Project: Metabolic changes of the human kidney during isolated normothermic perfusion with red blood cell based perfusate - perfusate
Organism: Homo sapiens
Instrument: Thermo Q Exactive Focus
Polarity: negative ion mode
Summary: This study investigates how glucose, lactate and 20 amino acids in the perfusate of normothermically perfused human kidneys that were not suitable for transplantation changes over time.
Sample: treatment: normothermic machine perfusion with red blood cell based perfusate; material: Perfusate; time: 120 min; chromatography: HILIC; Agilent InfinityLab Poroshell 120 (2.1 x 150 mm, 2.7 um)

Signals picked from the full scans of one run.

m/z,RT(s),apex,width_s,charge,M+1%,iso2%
223.028,89,4.2e6,13,-,-,-
297.047,89,1.5e6,14,-,-,-
269.248,89,1.1e6,3,1,18,-
373.045,89,9.5e5,5,1,27,17
351.220,89,7.3e5,2,1,16,-
163.087,89,6.8e5,74,1,11,-
371.065,89,6.8e5,7,1,31,17
149.009,89,6.1e5,9,-,-,-
167.037,89,5.7e5,9,-,-,-
224.027,89,5.5e5,6,1,7,-
109.041,89,5.3e5,75,-,-,-
172.991,89,4.9e5,12,-,-,-
343.284,89,4.7e5,3,1,27,34
225.025,89,3.9e5,6,-,-,-
315.057,89,3.9e5,5,1,21,75
318.228,89,3.3e5,4,-,-,-
298.046,89,3.0e5,11,-,-,-
307.264,89,2.8e5,5,1,26,-
341.269,89,2.7e5,4,1,27,-
255.233,89,7.2e7,3,1,17,1
315.253,89,1.0e6,2,1,19,25
241.039,89,7.8e5,6,-,-,-
149.072,89,7.6e5,45,1,10,-
447.064,89,4.5e5,5,1,41,21
300.025,89,3.6e5,3,-,-,-
286.202,89,3.5e5,4,-,-,-
267.232,89,2.7e5,4,1,22,-
277.144,90,1.4e7,2,1,16,2
299.026,90,1.9e6,3,-,-,-
241.217,90,1.0e6,2,1,17,-
350.358,90,6.6e5,2,1,16,-
510.611,90,4.4e5,2,1,34,-
301.238,90,3.4e5,2,1,16,-
327.253,90,3.2e5,4,1,21,-
254.371,90,1.0e8,2,1,15,1
253.365,90,2.3e7,2,-,-,-
314.392,90,3.4e6,2,1,16,11
252.359,90,3.2e6,2,-,-,-
227.201,90,2.7e6,2,1,14,-
225.007,90,1.6e6,3,-,-,-
313.385,90,7.5e5,2,-,-,-
300.376,90,5.4e5,2,1,16,-
509.749,90,4.0e5,2,1,37,-
336.374,90,3.9e5,2,-,-,-
251.352,90,3.0e5,2,-,-,-
213.186,90,3.0e5,2,-,-,-
293.175,90,2.2e6,2,1,18,-
171.139,90,2.0e6,3,1,9,-
199.170,90,1.7e6,2,1,12,-
73.029,90,1.2e6,95,1,4,-
297.243,90,6.4e5,2,1,22,-
249.113,90,6.3e5,2,1,18,-
171.102,90,3.5e5,3,-,-,-
595.494,90,3.1e5,2,1,44,-
185.154,90,2.8e5,2,-,-,-
593.478,90,2.7e5,2,1,44,-
157.123,90,5.7e6,3,1,9,-
129.056,90,2.2e6,17,1,5,-
167.020,91,3.2e5,11,-,-,-
158.939,91,6.5e5,37,-,-,-
133.050,92,3.0e5,17,-,-,-
346.099,93,5.0e6,17,1,12,6
166.054,93,1.2e6,17,-,-,-
108.996,93,2.8e5,16,-,-,-
84.009,95,4.2e5,18,-,-,-
155.874,96,7.9e5,16,-,-,-
157.872,96,4.2e5,16,-,-,-
112.985,98,5.5e5,33,-,-,-
353.160,98,2.7e5,9,1,20,-
146.966,102,2.6e6,27,-,-,-
243.899,102,7.6e5,12,-,-,-
245.894,102,2.8e5,12,-,-,-
159.102,103,1.7e6,8,-,-,-
89.024,103,3.8e5,32,-,-,-
141.017,104,7.3e6,20,1,5,-
120.038,104,6.2e5,28,-,-,-
242.176,104,4.1e5,8,1,13,-
134.865,105,5.9e5,9,-,-,-
191.858,105,5.3e5,5,-,-,-
216.880,105,3.5e5,6,-,-,-
132.868,106,8.2e5,12,-,-,-
189.861,106,6.9e5,6,-,-,-
162.842,107,4.9e5,6,-,-,-
164.839,107,4.9e5,6,-,-,-
137.891,107,4.3e5,9,-,-,-
135.894,108,1.7e6,9,-,-,-
134.894,108,1.7e7,9,-,-,-
136.891,108,5.0e6,9,-,-,-
132.900,108,9.7e5,9,-,-,-
214.135,111,3.1e5,562,1,12,-
147.092,112,1.0e6,21,1,10,-
115.007,113,1.1e6,394,1,4,37
182.093,114,7.6e5,66,-,-,-
349.073,114,2.9e5,13,1,11,8
172.958,115,3.9e5,8,-,-,-
169.017,115,3.0e5,28,-,-,-
115.921,115,1.9e6,9,1,11,-
130.944,115,1.4e6,8,-,-,-
132.923,115,2.7e5,9,-,-,-
155.001,117,6.4e6,8,1,2,1
